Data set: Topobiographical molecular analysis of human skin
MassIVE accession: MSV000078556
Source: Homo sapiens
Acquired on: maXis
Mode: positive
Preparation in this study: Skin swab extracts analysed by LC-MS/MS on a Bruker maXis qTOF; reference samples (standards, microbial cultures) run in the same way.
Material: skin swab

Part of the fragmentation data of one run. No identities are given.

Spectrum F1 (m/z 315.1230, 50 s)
    105.0314 50.0
    106.0349 8.4
    106.9753 6.9
    143.8639 6.7
    149.0578 100.0
    150.0620 15.6
    157.0835 16.1
    177.0896 87.9
    178.0946 9.4
    313.1574 13.9

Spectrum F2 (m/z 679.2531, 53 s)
    149.0098 4.8
    337.1029 58.3
    338.1023 5.0
    365.1357 100.0
    366.1361 45.7
    367.1397 9.1
    381.1114 6.0
    427.0977 5.0
    438.8713 6.2
    519.0926 5.0

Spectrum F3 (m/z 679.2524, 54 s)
    151.0187 6.9
    229.0854 8.4
    337.1023 69.1
    338.1061 19.9
    339.1024 7.8
    356.9842 7.5
    365.1347 100.0
    366.1389 25.1
    367.1431 8.4
    383.4710 6.9

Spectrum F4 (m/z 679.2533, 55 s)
    337.1028 89.9
    338.1065 19.7
    339.1031 4.4
    365.1341 100.0
    366.1377 28.1
    367.1367 6.4

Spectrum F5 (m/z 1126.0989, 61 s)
    188.0688 78.6
    189.0709 13.1
    205.0947 100.0
    206.1022 19.3
    227.0737 12.7
    255.1262 10.2
    548.9670 9.8
    790.0016 19.6
    922.0108 47.3
    923.0078 16.0

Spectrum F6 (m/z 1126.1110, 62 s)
    130.0637 7.6
    146.0592 26.1
    188.0712 75.5
    190.0710 7.2
    205.0949 100.0
    565.9695 10.7
    609.9998 7.9
    677.9667 7.9
    922.0126 29.6
    923.0173 13.2

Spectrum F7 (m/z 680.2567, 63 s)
    115.0534 5.8
    183.0247 5.6
    337.1039 67.1
    338.1053 14.6
    339.1135 6.1
    365.1345 100.0
    366.1377 26.3
    396.0462 6.6
    428.0514 5.8
    533.1697 5.6

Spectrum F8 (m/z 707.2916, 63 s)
    178.0932 7.2
    206.0982 7.2
    258.1071 9.7
    365.1342 100.0
    366.1399 11.6
    366.8784 7.2
    367.1366 12.8
    395.2632 7.5
    432.0589 7.8
    433.0678 8.8

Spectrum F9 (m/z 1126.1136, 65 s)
    146.0606 16.0
    188.0692 81.7
    189.0723 19.0
    205.0952 100.0
    206.1004 7.2
    379.9791 6.0
    677.9693 6.2
    789.9902 6.5
    922.0048 45.4
    923.0140 8.8

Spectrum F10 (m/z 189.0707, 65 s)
    115.0525 45.9
    117.0567 15.3
    118.0652 86.3
    142.0659 19.7
    143.0707 53.0
    144.0790 30.6
    146.0590 100.0
    147.0650 21.3
    167.9735 15.9
    189.0735 35.0

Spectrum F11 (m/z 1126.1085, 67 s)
    92.9121 6.5
    146.0611 11.7
    188.0692 79.1
    205.0964 100.0
    206.0995 9.7
    207.0984 8.7
    677.9657 6.5
    789.9749 6.7
    921.9997 31.2
    923.0189 15.5

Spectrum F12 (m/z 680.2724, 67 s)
    296.9709 4.5
    297.0634 4.9
    337.1023 45.9
    338.1067 6.4
    339.1048 7.6
    365.1331 100.0
    366.1381 34.1
    450.5389 5.1
    450.9103 5.1
    483.3389 4.9

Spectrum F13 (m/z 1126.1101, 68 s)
    142.0643 6.3
    146.0574 20.8
    188.0684 100.0
    189.0712 8.6
    205.0954 64.1
    206.0961 10.4
    417.0338 6.6
    789.9890 8.9
    922.0093 31.1
    923.0146 13.9

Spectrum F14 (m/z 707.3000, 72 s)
    299.0437 7.6
    300.0588 6.9
    321.1170 8.5
    349.0983 7.9
    365.1345 100.0
    366.1373 27.5
    367.1436 12.1
    468.0669 6.9
    469.4013 7.9
    619.0728 6.9

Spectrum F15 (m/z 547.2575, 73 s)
    125.0988 8.4
    146.0587 8.7
    188.0686 38.0
    205.0962 100.0
    206.0998 13.2
    234.0760 9.1
    325.1589 9.1
    337.1035 20.9
    365.1332 10.1
    526.9911 14.6

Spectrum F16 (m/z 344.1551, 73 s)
    105.0319 36.7
    147.1154 4.2
    163.0739 100.0
    164.0774 13.5
    183.0977 25.9
    184.0993 5.9
    209.1892 4.2
    249.0119 4.5
    283.0295 6.0
    327.0744 5.3

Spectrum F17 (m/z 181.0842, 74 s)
    97.9666 100.0
    105.0329 32.2
    113.9620 46.4
    123.0410 46.4
    137.0966 31.0
    141.9588 58.3
    142.0571 32.2
    159.9660 51.2
    165.0858 82.1
    181.0813 61.9

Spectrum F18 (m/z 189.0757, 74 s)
    115.0530 21.7
    117.0559 17.9
    118.0645 25.5
    137.0535 10.8
    142.0646 16.3
    143.0712 23.3
    144.0788 12.5
    146.0591 100.0
    147.0624 23.9
    170.0577 8.7

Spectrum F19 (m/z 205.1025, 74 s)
    115.0538 17.4
    117.0560 9.9
    118.0649 14.0
    130.0628 7.7
    143.0707 9.1
    144.0777 11.9
    146.0585 29.4
    147.0629 7.5
    188.0693 100.0
    189.0722 18.3

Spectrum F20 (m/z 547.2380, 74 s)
    118.0626 18.5
    146.0588 45.8
    159.0909 15.1
    188.0689 33.6
    189.0727 14.3
    205.0953 100.0
    206.0963 15.1
    337.1037 21.0
    365.1291 21.9
    408.0809 12.6

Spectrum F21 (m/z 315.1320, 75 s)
    105.0333 49.2
    106.0375 6.9
    149.0585 100.0
    150.0620 15.1
    157.0817 7.5
    176.9382 5.7
    177.0897 58.4
    178.0931 7.6
    223.1480 5.3
    313.1602 20.0

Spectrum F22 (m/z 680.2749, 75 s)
    337.1021 47.7
    338.1061 13.7
    365.1339 100.0
    365.2516 6.3
    366.1395 25.7
    367.1382 13.9
    367.2363 4.4
    435.0351 5.1
    454.0395 5.7
    540.9282 4.4

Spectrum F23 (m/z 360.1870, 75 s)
    105.0326 33.1
    163.0744 100.0
    164.0781 12.4
    282.1339 4.1

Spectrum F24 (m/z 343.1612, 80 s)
    105.0331 52.3
    106.0350 8.6
    163.0731 100.0
    164.0781 9.0
    173.1271 5.5
    181.0806 7.5
    183.0993 42.4
    184.1029 7.7
    324.3458 6.1
    327.0709 8.6

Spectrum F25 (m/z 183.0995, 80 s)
    97.9659 17.7
    111.0394 8.1
    125.9867 7.1
    141.9587 9.3
    156.9343 6.0
    159.9665 14.9
    165.0861 12.9
    169.0599 5.6
    181.0836 15.1
    183.0981 100.0

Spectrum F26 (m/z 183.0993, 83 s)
    93.0713 7.6
    97.9694 26.8
    127.0250 7.1
    140.0385 6.3
    141.9592 11.5
    161.0733 6.3
    165.0864 10.1
    167.1063 8.5
    181.0827 11.2
    183.0971 100.0

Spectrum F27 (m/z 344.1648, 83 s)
    105.0330 62.1
    119.0846 5.0
    163.0742 100.0
    164.0785 13.3
    183.0978 35.3
    185.1044 5.9
    214.0657 4.5
    250.0455 4.3
    264.0727 4.3
    300.1383 4.3

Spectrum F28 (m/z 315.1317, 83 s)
    105.0329 51.1
    149.0585 100.0
    150.0607 4.2
    151.0653 4.6
    177.0900 61.6
    178.0931 11.2
    181.0800 4.2
    197.1164 4.2
    313.1604 5.3

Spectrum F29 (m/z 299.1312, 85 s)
    105.0322 27.2
    155.1115 8.3
    177.0893 100.0
    178.0927 13.6
    183.0988 12.5
    257.0732 7.8
    257.2452 34.2
    258.2486 7.2
    259.0342 8.3
    276.2674 10.6

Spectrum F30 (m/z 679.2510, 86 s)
    337.1029 49.4
    338.1062 14.2
    365.1348 100.0
    366.1365 16.8
    367.1383 7.3
    553.6305 4.2

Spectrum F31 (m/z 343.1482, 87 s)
    105.0327 35.2
    106.0359 8.7
    163.0743 100.0
    164.0781 13.7
    181.0814 8.2
    182.0945 4.7
    183.0979 33.5
    230.0193 4.0
    249.0938 4.0
    310.7880 4.4

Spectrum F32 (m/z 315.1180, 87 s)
    105.0333 34.0
    106.0367 4.6
    123.0431 5.1
    149.0580 100.0
    150.0615 7.5
    177.0896 43.3
    178.0922 6.7
    187.0951 4.9
    275.0858 5.5
    313.1603 12.1

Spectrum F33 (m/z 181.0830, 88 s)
    95.9756 31.6
    97.9679 100.0
    100.0346 32.6
    113.0957 30.5
    113.9627 27.4
    133.0274 79.0
    141.9571 73.7
    157.9772 29.5
    159.9707 35.8
    181.0846 94.7

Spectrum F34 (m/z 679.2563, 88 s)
    105.0329 10.5
    206.9726 6.6
    337.1034 77.4
    338.1076 22.9
    339.1115 10.5
    342.2309 8.8
    365.1350 100.0
    366.1411 33.1
    367.1414 6.9
    367.2176 7.2

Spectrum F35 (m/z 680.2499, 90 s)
    110.0695 4.4
    337.1023 40.1
    338.1068 15.4
    339.1136 4.0
    365.1346 100.0
    366.1382 14.9
    522.5819 5.3

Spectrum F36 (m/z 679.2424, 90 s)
    337.1029 61.8
    338.1063 15.0
    339.1054 4.9
    365.1339 100.0
    366.1360 23.1
    367.1422 4.3
    679.2423 4.1

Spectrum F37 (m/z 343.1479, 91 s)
    105.0324 26.7
    163.0733 100.0
    164.0767 20.2
    181.0814 6.1
    183.0980 6.2
    184.1075 4.3

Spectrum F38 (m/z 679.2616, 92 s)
    132.0164 6.1
    200.0692 5.2
    255.0562 5.0
    337.1025 57.6
    338.1074 14.6
    365.1325 100.0
    366.1341 18.7
    367.1424 8.2
    463.9599 4.8
    481.0818 6.6

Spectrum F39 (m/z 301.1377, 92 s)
    105.0316 16.4
    176.9982 7.4
    177.0909 100.0
    178.0940 13.0
    179.0966 8.0
    239.2308 8.4
    257.9889 8.7
    258.2455 12.4
    281.2365 8.7
    285.2775 28.1

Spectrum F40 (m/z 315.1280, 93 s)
    105.0327 50.6
    106.0337 7.8
    144.0570 5.2
    149.0584 100.0
    150.0629 13.7
    177.0903 50.9
    178.0929 12.0
    209.1129 5.7
    226.9628 7.2
    313.1611 12.2

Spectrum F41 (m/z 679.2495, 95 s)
    247.9778 6.8
    281.0964 5.8
    337.1025 56.0
    338.1055 24.9
    339.1149 11.8
    365.1345 100.0
    366.1363 38.5
    382.0822 5.8
    538.9096 6.0
    601.3100 6.0

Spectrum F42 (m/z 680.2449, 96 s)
    337.1041 59.8
    338.1038 12.4
    339.1105 7.5
    365.1349 100.0
    366.1371 12.0
    367.1393 8.1
    464.9625 5.5
    503.1858 5.9
    581.6509 5.3
    670.6709 5.7

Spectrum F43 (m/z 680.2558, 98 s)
    184.0995 4.9
    229.0643 4.2
    261.1375 4.9
    337.1034 67.3
    338.1075 9.0
    339.1119 6.0
    365.1347 100.0
    366.1365 21.7
    466.1122 4.2
    485.5575 4.2

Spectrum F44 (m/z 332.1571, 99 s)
    105.0329 30.4
    108.9315 7.4
    123.0394 14.5
    127.0835 8.3
    149.0582 100.0
    150.0605 15.0
    172.9414 7.4
    209.0600 7.1
    219.9552 7.7
    232.1620 7.1

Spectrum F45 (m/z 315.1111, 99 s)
    105.0322 32.1
    149.0585 100.0
    150.0622 11.5
    163.0784 4.4
    176.9939 5.2
    177.0905 29.7
    313.1580 11.9

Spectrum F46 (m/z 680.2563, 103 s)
    207.0612 4.4
    265.0460 4.1
    337.1044 50.2
    338.1048 21.8
    365.1344 100.0
    365.1882 7.4
    366.1395 26.1
    480.0428 4.6

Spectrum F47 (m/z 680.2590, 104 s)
    207.0755 5.5
    337.1052 68.8
    338.1017 23.1
    339.1022 5.9
    365.1333 100.0
    366.1367 33.6
    367.1433 7.1
    539.5515 4.9
    590.1687 4.7
    677.2825 4.7

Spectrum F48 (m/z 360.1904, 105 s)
    105.0324 43.1
    107.0391 5.6
    163.0742 100.0
    164.0769 20.6
    203.1008 6.0
    282.0639 6.2
    321.1115 6.2
    343.1504 27.8
    343.2208 6.2
    344.1585 10.0

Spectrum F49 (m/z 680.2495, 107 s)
    315.1454 4.8
    337.1017 42.4
    337.1775 6.7
    338.1076 14.7
    365.1334 100.0
    366.1370 23.8
    367.1398 4.8
    383.1127 4.4
    502.7575 4.4
    570.0812 4.6

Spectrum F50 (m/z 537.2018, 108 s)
    131.0495 9.2
    169.0495 9.2
    225.1102 7.8
    239.0831 12.5
    303.0798 8.1
    333.1556 8.1
    337.1044 100.0
    338.0997 15.3
    398.0467 8.8
    526.9902 10.2

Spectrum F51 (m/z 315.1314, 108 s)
    105.0318 46.4
    106.0315 4.9
    117.0581 5.4
    149.0585 100.0
    150.0611 10.0
    164.0948 5.6
    177.0883 57.4
    178.0928 9.8
    294.0862 5.1
    313.1593 9.8

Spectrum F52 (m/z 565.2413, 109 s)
    161.0934 9.3
    199.0638 8.6
    207.0526 10.7
    251.1375 8.2
    337.1065 10.7
    365.1342 100.0
    366.1352 26.8
    445.0906 8.9
    488.1194 9.3
    556.0234 9.3

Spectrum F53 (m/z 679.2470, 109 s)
    110.0695 4.1
    243.0622 4.1
    276.0824 4.4
    337.1025 54.2
    338.1060 7.2
    365.1343 100.0
    366.1383 25.9
    367.1436 4.2
    446.1105 4.4
    496.0667 4.2

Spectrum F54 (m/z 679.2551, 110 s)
    292.0906 5.5
    323.0082 5.7
    337.1036 60.5
    338.1040 14.9
    339.1190 7.6
    365.1347 100.0
    366.1381 30.6
    367.1392 11.5
    379.1578 5.3
    615.9953 5.3

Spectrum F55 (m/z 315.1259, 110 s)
    99.0507 5.0
    105.0320 16.5
    106.0356 8.6
    149.0579 100.0
    149.1117 5.8
    150.0633 8.1
    177.0898 48.7
    187.1658 5.0
    254.0286 5.6
    313.1600 15.3

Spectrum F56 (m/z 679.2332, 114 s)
    337.1035 72.6
    338.1070 18.5
    339.1035 9.7
    365.1328 100.0
    366.1375 52.5
    366.2353 7.3
    367.1289 11.2
    451.6749 7.0
    476.0542 7.6
    546.6311 7.3

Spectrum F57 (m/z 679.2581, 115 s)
    240.0803 5.2
    257.0606 5.2
    337.1042 59.4
    338.1079 8.0
    365.1344 100.0
    366.1360 32.3
    367.1410 11.8
    506.0352 5.4
    667.7858 5.8
    674.5279 6.2

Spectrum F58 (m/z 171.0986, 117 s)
    109.0623 35.1
    111.0395 11.8
    126.0306 27.8
    141.0538 76.8
    142.0555 28.5
    153.0921 11.8
    155.1028 21.2
    169.0479 44.4
    169.0807 12.2
    171.0990 100.0

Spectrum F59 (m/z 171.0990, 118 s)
    95.0456 8.7
    107.0823 10.7
    109.0280 12.2
    111.0431 11.2
    115.0534 9.3
    126.0284 7.3
    141.0531 26.6
    142.0584 12.4
    169.0484 22.3
    171.0974 100.0

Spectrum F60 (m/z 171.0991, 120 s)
    109.0281 5.2
    109.0651 4.2
    123.0829 2.0
    126.0311 2.6
    130.0093 3.2
    141.0525 13.2
    142.0573 2.6
    151.0752 2.9
    169.0474 15.3
    171.0984 100.0
